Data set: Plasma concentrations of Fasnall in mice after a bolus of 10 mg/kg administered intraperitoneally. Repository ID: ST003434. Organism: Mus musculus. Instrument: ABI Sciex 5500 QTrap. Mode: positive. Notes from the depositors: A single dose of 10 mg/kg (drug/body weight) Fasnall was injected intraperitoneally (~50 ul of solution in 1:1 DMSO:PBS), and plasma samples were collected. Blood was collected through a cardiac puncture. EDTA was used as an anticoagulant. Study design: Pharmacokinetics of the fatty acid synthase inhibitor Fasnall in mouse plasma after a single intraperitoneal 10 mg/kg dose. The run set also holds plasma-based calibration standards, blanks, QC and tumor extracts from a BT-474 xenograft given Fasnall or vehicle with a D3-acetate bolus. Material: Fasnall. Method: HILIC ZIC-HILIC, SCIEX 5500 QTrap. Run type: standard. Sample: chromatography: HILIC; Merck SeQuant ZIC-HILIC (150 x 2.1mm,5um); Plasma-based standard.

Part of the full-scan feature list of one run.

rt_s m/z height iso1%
454 122.027 5.4e4 -
614 60.080 8.5e4 -
